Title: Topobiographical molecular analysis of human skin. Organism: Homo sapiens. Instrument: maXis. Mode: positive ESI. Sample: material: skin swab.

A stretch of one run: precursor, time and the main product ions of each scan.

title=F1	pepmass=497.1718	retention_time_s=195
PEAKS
460.151[697]
459.507[518]
393.126[498]
378.124[578]
377.117[538]
364.109[518]
337.102[498]
315.160[856]
314.099[837]
313.220[498]
313.153[498]
313.093[3347]
303.032[1056]
299.057[478]
297.149[1892]
296.085[737]
295.078[2271]
289.142[757]
279.135[697]
275.089[498]
254.067[598]
253.071[777]
234.066[498]
230.046[498]
194.072[498]
185.080[3467]
170.043[518]
169.047[3367]
154.064[618]
153.056[1355]
152.045[1475]
151.038[10000]
141.047[538]
127.043[578]
125.059[1096]
108.023[578]

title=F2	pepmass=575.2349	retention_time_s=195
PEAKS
572.791[418]
547.232[437]
546.242[570]
486.498[475]
468.161[418]
430.134[418]
415.149[437]
369.242[418]
367.146[589]
366.184[418]
366.138[1559]
366.032[399]
365.194[513]
365.135[10000]
345.149[456]
339.216[456]
339.110[456]
337.108[437]
324.070[399]
307.161[456]
261.142[437]
253.041[418]
250.105[399]
249.043[418]
244.153[437]
239.152[437]
238.101[418]
233.074[1406]
227.184[418]
199.116[437]
144.023[437]
141.100[475]
136.081[437]
121.999[418]
120.080[399]
109.063[418]

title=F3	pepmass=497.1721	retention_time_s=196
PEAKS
495.248[662]
407.214[397]
372.144[397]
338.105[580]
337.194[397]
332.188[431]
314.091[596]
313.090[2864]
297.142[546]
297.087[397]
295.079[2483]
289.144[563]
275.181[397]
275.087[1060]
261.155[397]
249.105[414]
233.085[464]
193.051[414]
186.085[612]
185.082[2766]
171.056[381]
170.050[1010]
169.050[2781]
168.874[397]
158.005[414]
154.062[828]
153.053[679]
152.040[695]
151.039[10000]
148.055[447]
145.839[431]
139.037[397]
125.059[778]
124.048[431]
120.080[397]
108.019[414]

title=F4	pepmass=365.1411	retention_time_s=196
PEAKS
363.173[7303]
362.245[5192]
327.237[8268]
326.233[8844]
309.221[9036]
309.163[7303]
309.091[5192]
308.220[5960]
300.200[5000]
299.181[4422]
291.153[4808]
290.211[4808]
276.122[4808]
271.136[4614]
252.200[8652]
251.203[9424]
251.124[10000]
247.142[4614]
234.195[6536]
233.189[6536]
227.055[5192]
225.127[4422]
215.135[4614]
215.019[6728]
208.086[5000]
197.142[5192]
197.123[6152]
195.097[8268]
177.085[4808]
161.074[4614]
157.010[4230]
135.051[4808]
134.103[4230]
117.006[4422]
105.035[4422]
91.061[5384]

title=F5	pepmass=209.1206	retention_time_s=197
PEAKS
207.150[842]
207.121[707]
207.069[1414]
202.098[707]
199.074[875]
199.032[741]
193.124[943]
191.105[2390]
189.132[977]
182.153[775]
181.122[1683]
179.067[707]
178.998[707]
175.151[808]
167.044[808]
165.090[673]
163.111[2155]
153.125[1515]
152.142[808]
150.065[707]
149.060[10000]
147.120[673]
147.074[875]
145.100[1246]
137.102[707]
135.115[2155]
133.098[1448]
121.102[741]
120.061[673]
117.073[707]
111.044[1346]
107.086[1515]
105.068[1044]
105.033[3872]
99.041[673]
95.052[707]

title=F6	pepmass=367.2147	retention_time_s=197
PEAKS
365.189[1129]
365.135[10000]
365.006[417]
364.261[399]
357.116[417]
348.085[451]
332.192[434]
309.168[1372]
308.162[365]
293.148[399]
291.150[382]
285.196[417]
279.157[382]
256.172[382]
252.130[365]
251.124[1909]
243.100[712]
238.086[417]
231.768[347]
227.127[347]
222.130[347]
209.152[365]
203.191[347]
203.109[347]
197.101[399]
196.105[365]
195.096[347]
192.072[434]
185.115[399]
183.070[521]
172.083[382]
121.063[347]
115.040[382]
109.107[417]
107.087[451]
97.059[347]

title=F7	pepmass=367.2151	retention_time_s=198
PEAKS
365.193[1107]
365.134[10000]
358.150[221]
349.206[342]
349.171[292]
310.169[262]
309.167[775]
304.202[251]
283.027[221]
278.121[241]
277.150[272]
260.070[211]
257.064[251]
252.131[362]
251.123[1530]
244.131[312]
244.108[231]
229.136[221]
229.076[211]
227.136[211]
226.106[423]
215.030[211]
209.120[201]
207.092[251]
205.080[221]
185.110[221]
185.068[231]
184.096[221]
183.088[211]
175.068[201]
169.119[211]
161.054[211]
149.094[282]
147.124[211]
141.119[211]
123.044[231]

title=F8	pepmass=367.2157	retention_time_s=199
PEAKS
365.189[1395]
365.134[10000]
364.177[236]
309.167[552]
301.149[307]
293.136[260]
291.155[244]
290.055[260]
280.158[213]
276.046[205]
252.131[402]
251.126[1198]
249.146[284]
238.101[205]
231.060[229]
195.100[252]
185.114[221]
130.065[229]

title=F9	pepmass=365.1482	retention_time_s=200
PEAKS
363.179[8571]
346.110[4125]
327.237[5714]
326.236[5238]
321.198[3333]
310.169[3333]
309.167[10000]
306.217[3333]
304.137[4601]
293.135[5077]
291.113[3967]
285.703[4601]
284.930[3491]
271.130[3810]
262.082[4125]
251.126[9202]
243.093[3810]
243.058[3333]
233.111[3649]
227.127[3333]
220.089[4125]
219.108[3491]
207.095[3810]
203.038[3967]
195.099[4920]
167.039[3649]
161.060[4443]
153.090[3810]
137.139[3333]
125.062[3649]
124.054[3967]
113.057[3173]
109.100[3491]
109.067[3333]
106.038[3491]
99.082[3491]

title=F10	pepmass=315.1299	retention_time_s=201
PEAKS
310.221[980]
280.194[863]
280.138[1960]
279.137[6313]
266.107[863]
251.080[863]
237.087[1177]
228.126[1020]
227.115[863]
226.917[1059]
225.087[2274]
223.171[863]
211.075[2157]
207.172[980]
201.166[863]
189.159[863]
186.106[902]
183.043[941]
168.053[980]
163.148[823]
161.090[823]
155.090[1020]
150.062[1765]
149.131[902]
149.060[10000]
143.084[902]
132.057[1059]
128.062[1137]
124.986[863]
117.071[1647]
115.051[1765]
109.063[823]
107.050[823]
106.037[1177]
105.032[3176]
86.080[1098]

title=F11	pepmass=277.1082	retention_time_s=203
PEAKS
277.106[10000]
273.067[830]
272.086[872]
261.146[540]
260.118[913]
241.170[872]
232.166[789]
229.089[1162]
216.075[830]
211.077[830]
201.084[913]
191.100[872]
184.072[872]
181.162[996]
179.104[789]
169.091[872]
156.992[1079]
142.079[830]
135.077[830]
131.049[789]
130.077[955]
129.970[872]
113.055[872]
109.100[955]
105.072[830]
105.034[540]
100.038[913]
95.089[1121]

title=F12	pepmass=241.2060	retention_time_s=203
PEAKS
241.202[10000]
239.069[534]
238.949[534]
237.035[511]
229.094[626]
226.114[580]
225.180[511]
224.165[511]
223.168[928]
223.130[812]
207.141[511]
202.112[464]
201.108[1299]
198.121[511]
197.056[487]
191.054[464]
188.075[603]
185.044[580]
184.131[557]
183.077[719]
167.103[487]
167.000[511]
163.075[928]
160.996[557]
155.038[557]
153.093[534]
149.092[464]
142.129[511]
141.147[464]
139.088[464]
138.980[534]
133.108[487]
123.115[812]
122.883[511]
105.033[742]
98.102[441]

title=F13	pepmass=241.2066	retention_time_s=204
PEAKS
241.204[10000]
239.227[410]
239.093[347]
233.111[363]
229.089[1010]
225.150[599]
224.122[378]
223.201[347]
223.180[489]
223.098[457]
220.978[410]
220.087[363]
216.090[536]
211.071[363]
209.156[552]
205.191[583]
203.012[331]
202.115[599]
201.112[2556]
200.856[378]
198.062[347]
191.056[331]
186.014[363]
183.110[378]
181.087[426]
166.087[331]
161.100[394]
143.098[363]
140.143[363]
137.095[316]
129.058[710]
123.115[316]
111.050[489]
109.104[347]
107.087[316]
101.063[363]

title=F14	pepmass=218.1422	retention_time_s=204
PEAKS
209.097[897]
204.022[673]
203.118[769]
202.986[641]
202.113[1378]
201.110[10000]
201.082[641]
196.086[769]
186.926[705]
183.100[1282]
181.984[801]
179.000[641]
161.132[673]
147.061[481]
130.056[769]
129.054[1475]
117.090[737]
117.002[641]
113.966[801]
111.043[2468]
105.032[801]
103.051[609]
101.061[769]
100.076[737]

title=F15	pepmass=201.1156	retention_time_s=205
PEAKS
201.113[10000]
199.166[387]
184.109[306]
183.137[452]
183.101[1630]
171.067[435]
166.995[419]
165.089[355]
163.105[339]
158.949[339]
158.013[339]
157.137[306]
155.105[1194]
155.072[323]
155.005[403]
148.067[242]
147.059[597]
146.041[403]
139.107[306]
138.095[403]
137.096[323]
130.062[355]
129.055[7339]
123.064[306]
112.046[1274]
111.044[9692]
109.099[355]
108.017[419]
103.057[452]
102.058[710]
101.060[2791]
95.081[355]

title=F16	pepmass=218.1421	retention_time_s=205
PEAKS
203.018[836]
202.119[2571]
201.112[10000]
196.081[867]
191.067[650]
191.037[681]
188.086[619]
184.105[1300]
183.099[619]
177.071[681]
170.075[650]
161.994[588]
161.089[588]
147.047[805]
130.976[650]
130.054[805]
129.054[1981]
112.046[588]
111.045[2632]
105.036[681]
101.062[681]
95.081[650]

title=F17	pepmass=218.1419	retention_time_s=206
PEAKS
202.114[1006]
201.112[10000]
191.095[428]
184.102[428]
183.102[1113]
175.027[407]
173.130[450]
155.109[578]
147.050[578]
129.055[2891]
116.843[493]
113.061[514]
111.044[1285]
109.100[514]
103.055[514]
101.061[1071]
74.901[471]

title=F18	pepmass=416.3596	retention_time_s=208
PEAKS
387.134[6562]
382.090[8127]
380.258[10000]
363.244[7187]
361.211[6562]
322.154[6251]
307.102[7809]
305.070[6562]
285.226[6876]
281.137[6562]
270.144[6251]
266.094[6562]
265.167[6562]
262.113[8749]
261.065[6251]
259.096[6876]
255.066[7187]
226.154[8127]
221.155[6562]
217.123[6876]
186.076[6876]
183.096[6251]
181.014[6251]
173.139[8438]
173.096[6562]
167.062[6876]
165.056[6876]
150.067[7187]
137.060[6251]
119.085[6876]
118.101[9060]
111.078[6562]
107.050[6562]
105.037[6562]
100.050[6876]
98.097[8438]

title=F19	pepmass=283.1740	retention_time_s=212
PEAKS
280.098[281]
273.196[281]
267.166[249]
261.039[291]
256.115[229]
252.115[239]
247.253[229]
245.148[229]
244.990[260]
243.234[603]
225.091[249]
223.979[249]
223.097[509]
219.205[229]
213.194[260]
209.195[249]
195.079[239]
190.127[395]
189.167[229]
189.126[1715]
163.149[229]
149.136[270]
147.080[561]
137.132[270]
136.107[229]
135.114[333]
134.069[239]
133.064[1050]
131.054[229]
127.087[260]
125.095[364]
124.116[322]
121.102[426]
108.052[800]
107.049[10000]
105.066[249]

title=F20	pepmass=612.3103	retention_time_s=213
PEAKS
610.354[1243]
609.559[896]
574.134[751]
543.819[723]
524.158[751]
483.664[809]
464.169[1879]
415.216[809]
373.164[1387]
361.180[1359]
357.139[1098]
355.124[925]
349.176[896]
344.170[723]
334.686[693]
325.186[1041]
308.171[1648]
307.165[4421]
295.104[2225]
284.171[3064]
283.168[10000]
249.076[693]
225.150[1272]
205.089[693]
189.128[838]
185.036[1359]
176.033[723]
168.076[896]
158.997[751]
150.074[838]
147.077[1763]
133.049[2688]
116.041[751]
115.040[1272]
108.052[693]
107.048[3643]

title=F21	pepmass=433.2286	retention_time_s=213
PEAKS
401.221[488]
380.191[1356]
379.184[922]
362.181[941]
361.180[1718]
350.187[488]
349.179[2333]
333.186[597]
325.188[850]
319.164[524]
317.117[452]
308.170[1121]
307.168[10000]
305.154[651]
293.148[506]
247.101[470]
245.142[759]
233.075[597]
213.126[615]
187.114[1320]
187.073[579]
173.097[669]
168.063[452]
167.094[470]
165.135[488]
161.132[452]
157.062[561]
147.080[1013]
145.063[1176]
144.055[759]
143.086[723]
140.079[452]
133.065[651]
131.050[2820]
121.063[524]
107.048[4358]

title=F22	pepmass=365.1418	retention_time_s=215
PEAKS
363.186[6922]
348.184[5383]
330.108[6153]
329.176[6153]
327.220[5383]
319.259[6922]
319.103[6408]
312.214[5638]
311.164[6667]
309.224[6153]
301.086[6922]
273.058[5383]
265.209[5638]
255.253[5128]
255.079[5128]
251.083[5128]
250.064[5383]
249.109[9745]
243.100[10000]
221.114[5128]
217.865[5383]
182.049[5383]
178.137[6408]
178.100[5128]
169.086[6667]
167.070[4872]
164.007[5383]
163.074[6922]
157.102[5897]
155.108[5638]
150.975[5897]
141.076[5897]
133.064[4872]
123.042[6153]
121.104[5383]
114.046[5638]

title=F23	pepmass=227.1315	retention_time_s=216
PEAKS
225.186[727]
209.159[872]
209.117[6484]
208.138[872]
207.058[727]
206.995[756]
191.139[727]
189.039[872]
181.122[2094]
174.107[668]
167.139[727]
164.118[930]
163.111[10000]
157.107[698]
150.130[668]
150.062[1250]
149.059[1192]
145.101[2588]
139.109[785]
135.116[2384]
130.077[785]
127.109[640]
125.095[785]
121.101[1570]
119.087[1715]
114.968[698]
110.102[640]
109.101[640]
107.058[640]
105.071[1395]
105.033[698]
101.954[698]
101.906[668]
99.911[785]
99.044[727]
91.051[698]

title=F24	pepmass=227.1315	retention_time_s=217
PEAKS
227.128[8418]
225.192[728]
216.105[791]
215.080[759]
210.115[2341]
209.117[6265]
207.140[886]
198.093[823]
197.064[823]
193.063[759]
191.103[759]
186.952[886]
186.820[791]
181.122[3955]
171.134[759]
164.114[1329]
163.112[10000]
153.127[759]
150.062[1487]
149.058[4431]
145.100[2025]
139.114[1425]
136.077[886]
135.117[2881]
130.072[759]
125.063[981]
121.099[1550]
121.062[759]
119.978[696]
119.082[1234]
111.080[918]
109.105[823]
107.085[1298]
105.069[1425]
105.031[1993]
95.086[791]

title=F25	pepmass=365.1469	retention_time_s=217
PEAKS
363.179[10000]
363.115[6875]
349.204[8125]
349.161[7188]
330.082[6250]
327.210[6250]
315.197[6875]
306.151[7812]
303.167[6250]
251.199[8125]
247.095[6562]
244.109[6875]
243.094[6875]
225.106[6250]
220.095[8125]
217.144[6562]
210.085[7188]
207.104[6875]
186.063[9375]
185.150[6562]
183.101[6875]
183.064[7500]
181.087[6562]
181.050[6250]
176.070[5938]
175.003[6875]
169.083[7188]
168.035[7188]
167.064[8125]
163.145[5938]
161.097[5938]
151.036[6250]
147.117[6562]
127.076[6875]
121.056[5938]
98.071[7188]

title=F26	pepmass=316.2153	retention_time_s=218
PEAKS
314.180[1210]
311.185[679]
305.675[708]
305.122[856]
300.218[1711]
299.267[679]
299.203[1593]
298.202[1799]
289.135[767]
284.176[826]
282.201[1210]
256.195[767]
247.132[797]
244.181[826]
223.173[1298]
216.125[1062]
205.155[1298]
191.103[649]
188.072[679]
183.072[679]
177.087[620]
160.155[620]
153.088[737]
151.060[649]
150.063[737]
149.059[10000]
148.978[620]
135.118[649]
129.020[797]
125.095[620]
121.066[767]
111.080[826]
107.085[649]
107.050[649]
106.034[856]
105.034[2035]

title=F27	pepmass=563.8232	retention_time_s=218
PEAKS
562.319[3131]
560.880[1985]
555.313[3435]
554.820[3513]
490.294[1985]
461.824[2062]
447.242[2062]
426.244[3892]
425.238[7712]
404.118[2062]
401.231[2214]
397.240[6641]
390.170[1832]
384.905[2062]
379.233[2824]
373.230[1832]
366.130[1832]
365.135[6719]
364.113[2137]
358.703[1832]
351.125[2443]
349.254[1985]
338.109[4886]
337.107[10000]
335.147[1985]
302.169[4353]
265.141[2443]
263.131[2673]
254.162[2977]
225.122[2824]
193.145[1832]
191.197[2062]
190.038[1832]
189.154[1832]
181.089[1908]
157.122[1908]

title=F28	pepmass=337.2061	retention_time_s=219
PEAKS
335.222[5834]
335.185[10000]
335.139[5277]
322.047[5557]
321.209[5277]
317.198[5277]
316.660[6387]
287.130[5834]
283.198[6668]
279.133[5834]
275.263[6387]
275.188[5557]
268.096[5277]
265.145[5834]
261.190[5834]
261.151[6945]
252.785[6111]
221.055[6111]
206.112[6387]
189.077[6668]
179.115[6387]
178.084[5834]
177.124[5557]
166.159[7498]
143.105[5277]
117.075[5557]
107.046[7221]
103.051[5277]
99.046[6387]

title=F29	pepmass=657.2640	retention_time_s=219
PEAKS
654.297[571]
622.870[593]
585.668[659]
580.354[637]
530.217[659]
511.660[593]
482.082[659]
476.063[615]
453.258[593]
437.768[549]
433.150[769]
426.135[615]
424.994[615]
387.154[571]
379.219[637]
363.148[989]
344.107[901]
343.102[2483]
340.161[571]
337.114[747]
326.088[791]
325.093[725]
321.149[703]
297.153[879]
295.119[593]
283.081[571]
279.130[769]
229.043[593]
199.060[1648]
182.055[1956]
181.049[10000]
153.058[549]
149.067[703]
135.079[571]
109.063[769]
107.048[747]

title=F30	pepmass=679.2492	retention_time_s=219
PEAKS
655.692[818]
649.901[818]
552.688[818]
548.321[925]
521.163[818]
477.101[961]
437.082[890]
367.212[1353]
366.139[2812]
365.136[10000]
360.193[890]
349.068[890]
338.110[1246]
337.199[1139]
337.104[3096]
318.197[783]
316.186[783]
315.187[890]
313.103[1032]
283.077[818]
276.168[783]
253.015[783]
251.903[854]
251.146[890]
248.143[1032]
228.075[890]
225.141[818]
183.107[818]
174.107[854]
171.103[818]
167.067[854]
145.101[890]
131.051[854]
122.109[1032]
121.069[961]
115.055[854]

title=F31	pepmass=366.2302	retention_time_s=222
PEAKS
364.212[2063]
364.179[1666]
349.206[1825]
348.215[5794]
329.216[1666]
313.174[1666]
305.067[1984]
303.099[1746]
297.121[2063]
291.143[1746]
284.753[1746]
267.166[1825]
252.112[1666]
251.128[1904]
243.102[1904]
236.130[1666]
235.101[1666]
229.070[1746]
225.115[1666]
197.137[1904]
195.098[10000]
193.076[1746]
193.049[1746]
192.061[1666]
171.072[1825]
167.088[1666]
165.136[2538]
162.106[1746]
160.089[1825]
141.020[2142]
129.151[2222]
124.048[1666]
112.953[1587]
109.030[1904]
107.079[1666]
97.970[1746]

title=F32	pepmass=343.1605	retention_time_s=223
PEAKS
341.190[845]
328.175[1471]
326.225[883]
325.213[992]
311.227[3308]
309.204[1287]
292.053[845]
291.162[809]
290.123[1030]
273.028[772]
271.166[1030]
261.093[845]
251.061[883]
247.129[772]
241.074[883]
240.165[883]
227.160[992]
221.081[919]
211.167[845]
209.152[1802]
208.126[883]
193.162[956]
189.124[845]
187.109[845]
181.121[845]
167.106[956]
164.077[2316]
163.075[10000]
157.099[845]
155.114[1066]
147.115[1912]
141.098[809]
141.062[772]
123.077[883]
106.036[1581]
105.033[5293]

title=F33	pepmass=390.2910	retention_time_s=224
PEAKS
387.320[906]
373.287[868]
359.178[830]
355.264[1584]
354.264[10000]
343.308[830]
337.146[830]
336.251[4453]
335.218[830]
309.119[906]
308.256[2678]
297.243[2717]
296.210[830]
280.235[2678]
279.231[4905]
277.214[1207]
276.138[1207]
275.072[1019]
261.218[2378]
259.208[868]
258.168[868]
247.154[981]
217.202[830]
209.152[830]
190.098[868]
189.165[830]
183.111[868]
167.070[830]
154.986[868]
154.049[1057]
127.076[868]
109.094[868]
108.087[830]
100.086[830]
95.084[944]
76.979[981]

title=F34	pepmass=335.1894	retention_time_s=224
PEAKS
333.265[2604]
333.204[2879]
333.160[10000]
327.098[3289]
317.218[3289]
316.126[2879]
315.149[2468]
311.196[3289]
303.090[3151]
300.172[3015]
298.167[4247]
281.137[3289]
241.081[2604]
240.115[3426]
234.114[3289]
233.157[3289]
219.962[3562]
216.110[2604]
151.062[4522]
150.058[5069]
149.057[4386]
137.104[2740]
125.002[3015]
122.106[3426]
115.051[2879]
105.033[5069]
103.055[2740]
95.054[2740]

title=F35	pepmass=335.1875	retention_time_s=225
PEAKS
333.215[4444]
333.165[10000]
331.221[5114]
330.198[4667]
326.692[5556]
322.686[4891]
315.159[5333]
307.154[5556]
295.147[4444]
293.186[4891]
287.090[4667]
283.824[4223]
273.173[4667]
272.160[4667]
259.112[4667]
233.163[5779]
209.785[4223]
209.152[4891]
190.087[5556]
185.074[6003]
183.110[5333]
177.058[4667]
167.065[6445]
157.052[6003]
150.059[10000]
149.060[5114]
145.058[4891]
143.053[5114]
132.963[4444]
130.038[4444]
125.093[5556]
123.988[6003]
120.084[6222]
116.004[5114]
106.040[4667]
95.085[4891]

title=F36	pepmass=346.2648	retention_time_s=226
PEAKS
328.251[2634]
326.233[2515]
312.222[1437]
311.224[9312]
310.239[10000]
309.199[1048]
308.220[1048]
294.210[1377]
293.210[4431]
292.221[1048]
281.155[958]
275.200[1257]
252.196[988]
251.202[3203]
240.155[1048]
236.208[2125]
235.203[2695]
233.189[1198]
217.195[3503]
212.168[1917]
211.168[4282]
209.151[1407]
193.156[2156]
189.125[1138]
164.079[1647]
163.074[2634]
149.133[898]
149.094[869]
147.116[958]
143.107[1048]
135.114[1078]
127.113[1198]
123.082[928]
121.103[1587]
109.101[1048]
97.063[1048]

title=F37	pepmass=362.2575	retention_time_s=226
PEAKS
347.009[939]
344.157[898]
342.156[939]
338.180[898]
327.191[939]
326.230[2327]
325.198[939]
325.094[816]
321.161[857]
317.214[1061]
294.136[1102]
285.140[939]
265.151[857]
262.142[898]
243.122[816]
243.098[1552]
241.108[816]
230.132[939]
221.119[898]
211.071[1102]
181.092[898]
167.067[1021]
164.076[2245]
163.075[10000]
162.090[898]
153.090[898]
149.092[980]
134.032[1183]
128.118[898]
122.058[1102]
115.081[1061]
114.055[816]
106.039[1266]
105.068[857]
105.032[4246]
91.059[816]

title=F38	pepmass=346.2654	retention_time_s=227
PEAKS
339.165[717]
328.253[1791]
327.238[826]
327.182[1102]
326.232[2947]
312.223[1102]
311.222[5483]
310.238[10000]
308.221[2369]
293.210[3362]
269.144[717]
264.228[826]
252.083[771]
251.199[2727]
241.102[771]
236.213[1047]
235.205[1901]
233.187[826]
217.195[1846]
215.180[1074]
211.167[2424]
209.116[717]
193.165[937]
177.127[744]
175.079[1047]
165.129[717]
164.078[1653]
163.076[1956]
162.136[1047]
149.137[744]
149.095[964]
123.078[1212]
111.079[937]
109.100[1625]
108.042[799]
105.033[1267]

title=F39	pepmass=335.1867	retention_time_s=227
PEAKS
333.202[2839]
333.140[2568]
333.100[3514]
329.198[2839]
319.155[2568]
314.199[2568]
306.137[2972]
304.109[2703]
296.196[2703]
290.102[2568]
290.075[2972]
283.077[3783]
279.143[3108]
278.914[2703]
277.144[2568]
275.165[2839]
252.172[3783]
237.145[2568]
222.239[2839]
222.076[2703]
215.027[3650]
211.069[2839]
201.079[2568]
201.056[2839]
185.119[3108]
179.069[2703]
159.079[2972]
150.062[2432]
149.057[10000]
120.083[3378]
114.093[3783]
113.061[2703]
106.034[3514]
105.034[4458]
97.065[2972]

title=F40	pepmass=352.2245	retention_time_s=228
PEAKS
350.239[4473]
350.193[9739]
333.327[5788]
333.207[5788]
323.108[5527]
319.191[5000]
317.964[8424]
305.091[5527]
288.006[5000]
287.143[5788]
283.091[5788]
280.161[5261]
277.084[5000]
272.033[5000]
271.165[5788]
268.168[6053]
261.216[5261]
247.060[6580]
235.133[6580]
229.157[5527]
229.085[5527]
228.036[7371]
227.130[5261]
214.148[5000]
211.138[7106]
207.055[5261]
205.111[10000]
202.078[5261]
196.989[6314]
195.079[5000]
185.139[6053]
185.047[5261]
161.092[5000]
148.847[5000]
143.084[7894]
117.073[5261]
